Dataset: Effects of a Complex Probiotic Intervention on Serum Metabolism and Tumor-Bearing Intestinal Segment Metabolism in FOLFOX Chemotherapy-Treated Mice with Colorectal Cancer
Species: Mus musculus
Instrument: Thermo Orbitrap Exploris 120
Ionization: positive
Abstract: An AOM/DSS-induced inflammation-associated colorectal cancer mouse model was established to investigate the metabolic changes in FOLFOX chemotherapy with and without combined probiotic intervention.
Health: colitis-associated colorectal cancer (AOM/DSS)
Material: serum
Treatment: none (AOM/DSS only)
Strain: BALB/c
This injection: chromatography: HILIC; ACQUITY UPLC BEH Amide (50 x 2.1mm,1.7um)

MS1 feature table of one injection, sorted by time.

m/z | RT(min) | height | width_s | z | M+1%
218.989 | 1.53 | 1.6e5 | 4 | - | -
244.144 | 1.53 | 1.2e5 | 5 | - | -
829.677 | 1.53 | 1.1e5 | 8 | - | -
159.051 | 1.54 | 2.5e6 | 7 | 1 | 4
116.045 | 1.54 | 8.7e5 | 7 | - | -
831.637 | 1.54 | 6.1e5 | 11 | 1 | 58
203.015 | 1.54 | 3.8e5 | 5 | - | -
811.594 | 1.54 | 2.1e5 | 3 | - | -
446.326 | 1.54 | 1.8e5 | 9 | - | -
277.216 | 1.54 | 1.3e5 | 15 | - | -
1193.596 | 1.54 | 8.2e4 | 9 | - | -
90.186 | 1.55 | 8.7e5 | 3 | - | -
89.625 | 1.55 | 1.8e5 | 13 | - | -
88.050 | 1.55 | 8.8e4 | 5 | - | -
1116.082 | 1.55 | 8.4e4 | 4 | - | -
803.606 | 1.56 | 3.3e6 | 10 | 1 | 50
166.072 | 1.56 | 1.6e6 | 6 | 1 | 6
116.107 | 1.56 | 4.1e5 | 3 | - | -
89.514 | 1.56 | 3.8e5 | 11 | - | -
414.358 | 1.56 | 2.2e5 | 9 | - | -
412.342 | 1.56 | 1.7e5 | 7 | - | -
89.290 | 1.56 | 1.5e5 | 11 | - | -
1069.081 | 1.56 | 1.0e5 | 7 | - | -
833.652 | 1.57 | 1.2e6 | 14 | - | -
839.700 | 1.57 | 2.7e5 | 12 | 1 | 70
801.589 | 1.57 | 2.4e5 | 9 | 1 | 68
827.603 | 1.57 | 1.8e5 | 11 | - | -
819.637 | 1.57 | 1.4e5 | 9 | - | -
89.849 | 1.59 | 4.0e5 | 9 | - | -
791.605 | 1.59 | 3.5e5 | 9 | 1 | 49
732.064 | 1.59 | 7.8e4 | 6 | - | -
827.701 | 1.60 | 9.6e5 | 9 | 1 | 53
89.738 | 1.60 | 8.4e5 | 9 | - | -
422.327 | 1.60 | 3.7e5 | 8 | 1 | 26
271.092 | 1.60 | 3.5e5 | 5 | - | -
822.654 | 1.60 | 1.3e5 | 10 | - | -
1000.410 | 1.60 | 1.2e5 | 7 | - | -
838.682 | 1.60 | 1.0e5 | 9 | - | -
731.401 | 1.60 | 9.7e4 | 13 | - | -
90.073 | 1.60 | 9.6e4 | 7 | - | -
133.072 | 1.61 | 1.1e6 | 5 | - | -
793.622 | 1.61 | 7.1e5 | 9 | 1 | 57
829.621 | 1.61 | 4.1e5 | 11 | 1 | 55
825.685 | 1.61 | 3.8e5 | 9 | - | -
841.716 | 1.61 | 2.4e5 | 10 | - | -
155.054 | 1.61 | 2.2e5 | 5 | - | -
90.066 | 1.61 | 1.8e5 | 4 | - | -
910.741 | 1.61 | 1.5e5 | 15 | - | -
880.066 | 1.61 | 9.0e4 | 4 | - | -
118.068 | 1.61 | 7.8e4 | 5 | - | -
982.579 | 1.61 | 7.3e4 | 4 | - | -
398.326 | 1.62 | 1.9e6 | 7 | 1 | 24
813.784 | 1.62 | 6.0e5 | 10 | 1 | 50
813.764 | 1.62 | 5.3e5 | 9 | 1 | 55
90.633 | 1.62 | 4.7e5 | 12 | - | -
813.813 | 1.62 | 2.2e5 | 7 | - | -
126.066 | 1.62 | 1.9e5 | 5 | - | -
925.079 | 1.62 | 1.1e5 | 7 | - | -
850.626 | 1.62 | 1.0e5 | 3 | - | -
610.056 | 1.62 | 8.0e4 | 5 | - | -
90.521 | 1.63 | 2.0e6 | 12 | - | -
811.567 | 1.63 | 2.2e5 | 8 | - | -
811.769 | 1.63 | 2.0e5 | 8 | 1 | 63
203.423 | 1.63 | 8.2e4 | 5 | - | -
139.123 | 1.63 | 7.6e4 | 7 | - | -
102.128 | 1.64 | 3.3e6 | 49 | - | -
90.186 | 1.64 | 1.9e6 | 10 | - | -
90.297 | 1.64 | 8.7e5 | 7 | - | -
814.607 | 1.64 | 1.8e5 | 7 | - | -
909.408 | 1.64 | 1.4e5 | 5 | - | -
416.556 | 1.64 | 1.1e5 | 5 | - | -
1038.076 | 1.64 | 1.0e5 | 3 | - | -
160.080 | 1.65 | 9.1e4 | 5 | - | -
130.065 | 1.66 | 6.4e5 | 8 | - | -
114.055 | 1.67 | 1.8e5 | 15 | - | -
421.549 | 1.67 | 1.4e5 | 4 | - | -
118.086 | 1.69 | 3.4e5 | 5 | - | -
999.745 | 1.69 | 2.0e5 | 6 | - | -
78.175 | 1.70 | 2.9e6 | 3 | - | -
208.097 | 1.70 | 2.0e6 | 2 | - | -
128.071 | 1.70 | 4.2e5 | 16 | - | -
130.050 | 1.70 | 4.0e5 | 13 | - | -
84.081 | 1.70 | 4.0e5 | 51 | - | -
151.061 | 1.70 | 2.2e5 | 16 | - | -
810.655 | 1.71 | 3.2e6 | 12 | - | -
79.230 | 1.71 | 1.7e6 | 7 | - | -
76.039 | 1.71 | 1.7e6 | 3 | - | -
733.995 | 1.71 | 1.5e6 | 3 | - | -
185.071 | 1.71 | 1.4e6 | 2 | - | -
735.995 | 1.71 | 1.2e6 | 3 | - | -
731.999 | 1.71 | 1.1e6 | 3 | - | -
90.297 | 1.71 | 9.5e5 | 5 | - | -
396.311 | 1.71 | 8.7e5 | 7 | - | -
737.991 | 1.71 | 8.6e5 | 3 | - | -
718.021 | 1.71 | 7.7e5 | 3 | - | -
730.001 | 1.71 | 7.5e5 | 3 | - | -
394.295 | 1.71 | 7.5e5 | 9 | - | -
214.086 | 1.71 | 7.0e5 | 3 | - | -
203.081 | 1.71 | 6.6e5 | 4 | - | -
88.853 | 1.71 | 6.3e5 | 11 | - | -
720.019 | 1.71 | 6.2e5 | 3 | - | -
345.003 | 1.71 | 5.6e5 | 3 | - | -
343.005 | 1.71 | 5.3e5 | 3 | - | -
358.980 | 1.71 | 5.1e5 | 3 | - | -
722.014 | 1.71 | 3.8e5 | 2 | - | -
87.519 | 1.71 | 3.2e5 | 4 | - | -
360.976 | 1.71 | 3.1e5 | 3 | - | -
627.536 | 1.71 | 2.8e5 | 2 | - | -
87.183 | 1.71 | 2.4e5 | 3 | - | -
90.055 | 1.71 | 2.4e5 | 7 | - | -
781.621 | 1.72 | 3.2e6 | 3 | 1 | 45
77.951 | 1.72 | 3.0e6 | 2 | - | -
835.664 | 1.72 | 2.8e6 | 3 | 1 | 52
797.653 | 1.72 | 2.7e6 | 4 | 1 | 64
771.638 | 1.72 | 2.7e6 | 4 | 1 | 58
159.076 | 1.72 | 2.2e6 | 5 | - | -
782.568 | 1.72 | 2.1e6 | 10 | 1 | 60
851.638 | 1.72 | 1.8e6 | 4 | 1 | 49
118.032 | 1.72 | 1.5e6 | 10 | - | -
761.587 | 1.72 | 1.4e6 | 6 | 1 | 40
779.604 | 1.72 | 1.2e6 | 3 | 1 | 67
87.295 | 1.72 | 1.2e6 | 7 | - | -
166.072 | 1.72 | 1.2e6 | 4 | - | -
849.622 | 1.72 | 1.1e6 | 3 | - | -
115.086 | 1.72 | 1.1e6 | 5 | - | -
84.181 | 1.72 | 9.4e5 | 3 | - | -
902.572 | 1.72 | 9.2e5 | 3 | - | -
834.653 | 1.72 | 7.8e5 | 4 | - | -
769.618 | 1.72 | 7.7e5 | 3 | 1 | 50
84.405 | 1.72 | 6.3e5 | 3 | - | -
87.407 | 1.72 | 6.0e5 | 3 | - | -
741.589 | 1.72 | 5.1e5 | 2 | - | -
767.607 | 1.72 | 4.8e5 | 3 | - | -
84.292 | 1.72 | 4.6e5 | 3 | - | -
594.448 | 1.72 | 4.5e5 | 3 | - | -
87.071 | 1.72 | 4.3e5 | 3 | - | -
84.044 | 1.72 | 4.2e5 | 9 | - | -
358.295 | 1.72 | 4.1e5 | 5 | - | -
823.611 | 1.72 | 3.8e5 | 4 | - | -
821.654 | 1.72 | 3.8e5 | 3 | - | -
562.424 | 1.72 | 3.6e5 | 3 | - | -
83.957 | 1.72 | 3.1e5 | 3 | - | -
158.060 | 1.72 | 3.0e5 | 3 | - | -
131.081 | 1.72 | 3.0e5 | 5 | - | -
84.286 | 1.72 | 2.6e5 | 6 | - | -
103.131 | 1.72 | 2.1e5 | 38 | - | -
769.561 | 1.73 | 3.4e6 | 4 | 1 | 50
81.066 | 1.73 | 2.6e6 | 5 | - | -
298.114 | 1.73 | 2.4e6 | 5 | - | -
580.433 | 1.73 | 2.2e6 | 5 | - | -
751.574 | 1.73 | 2.1e6 | 4 | 1 | 42
111.055 | 1.73 | 1.9e6 | 13 | - | -
536.406 | 1.73 | 1.4e6 | 5 | 1 | 40
806.572 | 1.73 | 1.3e6 | 8 | - | -
767.543 | 1.73 | 1.2e6 | 4 | - | -
81.177 | 1.73 | 1.1e6 | 5 | - | -
777.495 | 1.73 | 1.0e6 | 6 | 1 | 53
726.056 | 1.73 | 9.6e5 | 3 | - | -
803.660 | 1.73 | 9.5e5 | 5 | 1 | 41
739.575 | 1.73 | 9.3e5 | 5 | - | -
808.585 | 1.73 | 9.2e5 | 6 | - | -
342.264 | 1.73 | 8.3e5 | 4 | - | -
600.404 | 1.73 | 6.6e5 | 5 | - | -
777.595 | 1.73 | 5.6e5 | 3 | - | -
392.279 | 1.73 | 5.5e5 | 5 | - | -
220.108 | 1.73 | 5.5e5 | 5 | - | -
226.159 | 1.73 | 4.6e5 | 74 | - | -
436.355 | 1.73 | 4.5e5 | 4 | - | -
140.118 | 1.73 | 4.5e5 | 4 | - | -
82.847 | 1.73 | 4.3e5 | 3 | - | -
171.092 | 1.73 | 4.1e5 | 7 | - | -
97.076 | 1.73 | 3.8e5 | 11 | - | -
80.842 | 1.73 | 3.7e5 | 3 | - | -
725.048 | 1.73 | 3.6e5 | 5 | - | -
218.092 | 1.73 | 3.5e5 | 10 | - | -
99.092 | 1.73 | 3.3e5 | 8 | - | -
382.295 | 1.73 | 2.0e5 | 4 | - | -
76.618 | 1.74 | 3.1e6 | 3 | - | -
81.401 | 1.74 | 2.9e6 | 5 | - | -
126.066 | 1.74 | 1.7e6 | 5 | - | -
1076.841 | 1.74 | 1.1e6 | 3 | 2 | 80
79.733 | 1.74 | 8.6e5 | 5 | - | -
81.513 | 1.74 | 6.0e5 | 5 | - | -
281.149 | 1.74 | 5.9e5 | 5 | - | -
608.310 | 1.74 | 4.0e5 | 4 | - | -
82.504 | 1.74 | 3.7e5 | 5 | - | -
734.570 | 1.74 | 3.6e5 | 4 | - | -
100.050 | 1.74 | 2.8e5 | 3 | - | -
482.404 | 1.74 | 2.3e5 | 5 | - | -
739.513 | 1.75 | 3.0e6 | 6 | 1 | 38
368.280 | 1.75 | 2.6e6 | 5 | 1 | 22
242.113 | 1.75 | 5.6e5 | 4 | - | -
761.522 | 1.75 | 5.6e5 | 3 | - | -
1065.345 | 1.75 | 5.5e5 | 3 | - | -
703.104 | 1.75 | 5.4e5 | 5 | - | -
610.184 | 1.75 | 5.4e5 | 70 | - | -
176.146 | 1.75 | 4.0e5 | 6 | - | -
79.844 | 1.75 | 3.6e5 | 4 | - | -
726.527 | 1.75 | 2.0e5 | 5 | - | -
1065.850 | 1.76 | 1.4e6 | 5 | 2 | 103
80.618 | 1.76 | 1.3e6 | 6 | - | -
155.174 | 1.76 | 1.2e6 | 3 | - | -
714.564 | 1.76 | 1.1e6 | 5 | - | -
781.551 | 1.76 | 1.1e6 | 4 | - | -
175.896 | 1.76 | 1.0e6 | 6 | - | -
699.540 | 1.76 | 9.6e5 | 6 | - | -
82.393 | 1.76 | 9.5e5 | 6 | - | -
1084.824 | 1.76 | 9.4e5 | 4 | 2 | 85
811.606 | 1.76 | 8.0e5 | 11 | - | -
509.379 | 1.76 | 6.5e5 | 6 | - | -
713.558 | 1.76 | 5.9e5 | 7 | - | -
80.729 | 1.76 | 5.7e5 | 5 | - | -
944.680 | 1.76 | 5.4e5 | 3 | - | -
998.729 | 1.76 | 5.2e5 | 3 | - | -
526.430 | 1.76 | 4.6e5 | 9 | - | -
628.502 | 1.76 | 4.6e5 | 7 | - | -
516.310 | 1.76 | 4.3e5 | 3 | - | -
175.891 | 1.76 | 4.1e5 | 6 | - | -
566.419 | 1.76 | 3.9e5 | 4 | - | -
785.590 | 1.76 | 3.8e5 | 11 | - | -
174.128 | 1.76 | 2.8e5 | 3 | - | -
302.215 | 1.77 | 3.1e6 | 5 | 1 | 20
722.546 | 1.77 | 2.3e6 | 5 | 2 | 77
174.102 | 1.77 | 1.7e6 | 4 | - | -
727.516 | 1.77 | 1.5e6 | 6 | 1 | 40
553.407 | 1.77 | 1.3e6 | 7 | 1 | 35
568.281 | 1.77 | 1.2e6 | 4 | - | -
182.048 | 1.77 | 1.1e6 | 3 | - | -
636.495 | 1.77 | 9.6e5 | 5 | - | -
78.510 | 1.77 | 8.7e5 | 5 | - | -
1073.835 | 1.77 | 8.2e5 | 4 | 2 | 79
176.018 | 1.77 | 7.2e5 | 5 | - | -
807.570 | 1.77 | 4.6e5 | 8 | - | -
92.037 | 1.77 | 2.5e5 | 13 | - | -
704.642 | 1.79 | 1.9e6 | 6 | - | -
687.543 | 1.79 | 1.4e6 | 7 | 1 | 55
801.540 | 1.79 | 5.8e5 | 5 | - | -
843.660 | 1.79 | 5.3e5 | 3 | - | -
410.290 | 1.79 | 4.4e5 | 4 | - | -
185.077 | 1.79 | 4.3e5 | 11 | - | -
136.084 | 1.79 | 3.2e5 | 3 | - | -
388.253 | 1.79 | 2.8e5 | 8 | - | -
508.376 | 1.80 | 2.4e6 | 7 | - | -
76.730 | 1.80 | 2.0e6 | 6 | - | -
634.482 | 1.80 | 1.0e6 | 5 | 1 | 47
371.264 | 1.80 | 9.3e5 | 7 | 2 | 56
602.392 | 1.80 | 6.6e5 | 4 | - | -
480.310 | 1.80 | 4.4e5 | 5 | - | -
76.841 | 1.80 | 3.8e5 | 5 | - | -
142.086 | 1.80 | 2.4e5 | 8 | - | -
606.296 | 1.81 | 3.2e6 | 5 | - | -
711.542 | 1.81 | 2.4e6 | 7 | 1 | 41
1135.668 | 1.81 | 1.9e6 | 5 | 1 | 71
526.331 | 1.81 | 1.2e6 | 4 | - | -
86.096 | 1.81 | 7.7e5 | 13 | - | -
356.280 | 1.81 | 5.9e5 | 8 | - | -
632.946 | 1.81 | 4.7e5 | 3 | - | -
618.267 | 1.81 | 4.5e5 | 3 | - | -
100.039 | 1.81 | 4.0e5 | 25 | - | -
506.361 | 1.82 | 3.1e6 | 5 | 1 | 33
344.279 | 1.82 | 2.2e6 | 5 | 1 | 23
247.107 | 1.82 | 1.9e6 | 3 | - | -
75.061 | 1.82 | 1.5e6 | 5 | - | -
590.382 | 1.82 | 1.3e6 | 5 | 1 | 31
622.480 | 1.82 | 1.1e6 | 5 | 1 | 39
632.464 | 1.82 | 6.7e5 | 3 | - | -
713.498 | 1.82 | 5.8e5 | 3 | - | -
75.172 | 1.82 | 5.5e5 | 5 | - | -
118.746 | 1.82 | 5.2e5 | 3 | - | -
274.274 | 1.82 | 5.0e5 | 9 | - | -
144.982 | 1.82 | 3.8e5 | 7 | - | -
454.291 | 1.82 | 3.8e5 | 3 | - | -
121.301 | 1.82 | 3.3e5 | 3 | - | -
829.678 | 1.83 | 2.1e6 | 7 | 1 | 52
673.526 | 1.83 | 1.7e6 | 6 | 1 | 47
494.361 | 1.83 | 1.7e6 | 6 | - | -
1131.825 | 1.83 | 1.2e6 | 2 | 1 | 51
83.060 | 1.83 | 9.2e5 | 13 | - | -
1151.795 | 1.83 | 7.9e5 | 3 | - | -
118.634 | 1.83 | 7.9e5 | 3 | - | -
125.071 | 1.83 | 7.7e5 | 16 | - | -
630.446 | 1.83 | 7.2e5 | 4 | - | -
537.374 | 1.83 | 6.3e5 | 4 | - | -
697.524 | 1.83 | 6.1e5 | 5 | - | -
131.094 | 1.83 | 5.3e5 | 3 | - | -
116.415 | 1.83 | 5.2e5 | 4 | - | -
283.172 | 1.83 | 4.9e5 | 4 | - | -
142.026 | 1.83 | 4.5e5 | 3 | - | -
136.086 | 1.83 | 4.2e5 | 3 | - | -
131.081 | 1.83 | 3.4e5 | 5 | - | -
101.071 | 1.83 | 3.3e5 | 11 | - | -
831.693 | 1.84 | 3.2e6 | 5 | 1 | 49
140.002 | 1.84 | 2.6e6 | 12 | - | -
181.028 | 1.84 | 1.7e6 | 9 | - | -
1003.710 | 1.84 | 1.2e6 | 3 | 1 | 52
342.264 | 1.84 | 1.2e6 | 5 | 1 | 37
1055.701 | 1.84 | 1.0e6 | 3 | - | -
1001.693 | 1.84 | 1.0e6 | 3 | - | -
70.065 | 1.84 | 9.9e5 | 13 | - | -
504.345 | 1.84 | 9.8e5 | 5 | - | -
199.001 | 1.84 | 9.4e5 | 8 | - | -
584.310 | 1.84 | 9.4e5 | 4 | - | -
116.191 | 1.84 | 7.2e5 | 3 | - | -
564.327 | 1.84 | 6.9e5 | 5 | - | -
827.663 | 1.84 | 6.6e5 | 6 | - | -
1083.665 | 1.84 | 4.4e5 | 3 | - | -
130.588 | 1.84 | 3.1e5 | 3 | - | -
751.463 | 1.85 | 1.7e6 | 3 | - | -
115.967 | 1.85 | 1.5e6 | 3 | - | -
999.681 | 1.85 | 1.3e6 | 3 | - | -
661.527 | 1.85 | 1.2e6 | 5 | 1 | 42
158.012 | 1.85 | 1.2e6 | 10 | - | -
604.431 | 1.85 | 1.2e6 | 5 | - | -
108.055 | 1.85 | 9.8e5 | 13 | - | -
116.079 | 1.85 | 8.2e5 | 3 | - | -
1103.795 | 1.85 | 7.6e5 | 3 | - | -
128.082 | 1.85 | 7.2e5 | 13 | - | -
1128.802 | 1.85 | 7.2e5 | 3 | 1 | 112
548.311 | 1.85 | 5.4e5 | 3 | - | -
817.678 | 1.85 | 5.1e5 | 5 | - | -
1053.175 | 1.85 | 4.4e5 | 3 | - | -
111.092 | 1.85 | 2.3e5 | 8 | - | -
1029.686 | 1.86 | 2.8e6 | 4 | 1 | 57
749.444 | 1.86 | 1.8e6 | 3 | - | -
115.743 | 1.86 | 1.1e6 | 3 | - | -
1099.767 | 1.86 | 1.0e6 | 3 | 1 | 59
1052.672 | 1.86 | 9.5e5 | 4 | - | -
578.393 | 1.86 | 8.7e5 | 3 | - | -
532.338 | 1.86 | 8.5e5 | 5 | - | -
165.051 | 1.86 | 8.2e5 | 11 | - | -
113.077 | 1.86 | 8.0e5 | 3 | - | -
219.076 | 1.86 | 7.4e5 | 7 | - | -
602.416 | 1.86 | 6.9e5 | 4 | - | -
592.435 | 1.86 | 6.6e5 | 3 | - | -
647.511 | 1.86 | 5.0e5 | 3 | - | -
130.336 | 1.86 | 3.5e5 | 3 | - | -
1005.687 | 1.87 | 2.7e6 | 3 | 1 | 67
455.187 | 1.87 | 2.6e6 | 3 | - | -
566.417 | 1.87 | 2.2e6 | 4 | - | -
600.400 | 1.87 | 2.0e6 | 5 | 1 | 38
521.394 | 1.87 | 1.8e6 | 3 | - | -
228.098 | 1.87 | 1.6e6 | 3 | - | -
521.291 | 1.87 | 1.5e6 | 3 | - | -
184.077 | 1.87 | 1.3e6 | 5 | - | -
1027.665 | 1.87 | 1.1e6 | 3 | 1 | 74
985.660 | 1.87 | 8.4e5 | 3 | - | -
961.660 | 1.87 | 8.3e5 | 3 | - | -
464.313 | 1.88 | 3.2e6 | 3 | 1 | 28
1013.654 | 1.88 | 2.9e6 | 3 | 1 | 59
997.625 | 1.88 | 2.8e6 | 3 | 1 | 57
1045.627 | 1.88 | 2.3e6 | 4 | 1 | 59
596.372 | 1.88 | 2.2e6 | 4 | 1 | 36
110.186 | 1.88 | 2.1e6 | 3 | - | -
112.964 | 1.88 | 2.0e6 | 3 | 3 | 32
574.385 | 1.88 | 1.9e6 | 3 | - | -
598.388 | 1.88 | 1.6e6 | 3 | - | -
594.486 | 1.88 | 1.3e6 | 3 | - | -
745.588 | 1.88 | 1.2e6 | 4 | 1 | 53
110.298 | 1.88 | 9.8e5 | 3 | - | -
124.086 | 1.88 | 9.0e5 | 3 | - | -
1049.659 | 1.88 | 8.1e5 | 5 | - | -
576.399 | 1.88 | 7.8e5 | 5 | - | -
539.313 | 1.88 | 7.2e5 | 3 | - | -
618.308 | 1.88 | 6.5e5 | 3 | - | -
127.031 | 1.88 | 5.5e5 | 3 | - | -
118.186 | 1.90 | 2.9e6 | 3 | - | -
1061.657 | 1.90 | 2.4e6 | 5 | 1 | 70
1057.720 | 1.90 | 2.4e6 | 3 | 1 | 58
795.429 | 1.90 | 2.2e6 | 3 | - | -
989.656 | 1.90 | 2.1e6 | 3 | - | -
497.390 | 1.90 | 2.1e6 | 3 | - | -
592.337 | 1.90 | 1.8e6 | 3 | - | -
497.295 | 1.90 | 1.7e6 | 3 | - | -
592.472 | 1.90 | 1.6e6 | 3 | - | -
118.298 | 1.90 | 1.4e6 | 4 | - | -
1085.656 | 1.90 | 1.1e6 | 7 | - | -
1050.659 | 1.90 | 9.7e5 | 3 | 2 | 91
1077.687 | 1.90 | 7.4e5 | 7 | - | -
747.601 | 1.90 | 6.7e5 | 3 | - | -
200.997 | 1.90 | 6.5e5 | 7 | - | -
98.975 | 1.90 | 4.9e5 | 11 | - | -
130.159 | 1.90 | 3.9e5 | 13 | - | -
1105.719 | 1.91 | 3.0e6 | 3 | 1 | 59
1117.717 | 1.91 | 2.0e6 | 3 | 1 | 67
1119.731 | 1.91 | 1.9e6 | 3 | - | -
771.429 | 1.91 | 1.8e6 | 3 | - | -
120.853 | 1.91 | 1.6e6 | 5 | - | -
1025.653 | 1.91 | 1.6e6 | 3 | 1 | 94
602.395 | 1.91 | 1.4e6 | 3 | - | -
199.999 | 1.91 | 4.4e5 | 9 | - | -
1075.762 | 1.92 | 2.7e6 | 3 | 1 | 46
590.383 | 1.92 | 2.4e6 | 3 | - | -
121.301 | 1.92 | 1.7e6 | 3 | - | -
123.520 | 1.92 | 1.3e6 | 3 | - | -
382.259 | 1.92 | 1.1e6 | 3 | - | -
120.964 | 1.92 | 8.2e5 | 3 | - | -
1079.702 | 1.92 | 8.0e5 | 4 | - | -
142.086 | 1.92 | 6.1e5 | 3 | - | -
118.634 | 1.93 | 3.3e6 | 3 | - | -
721.581 | 1.93 | 3.2e6 | 4 | - | -
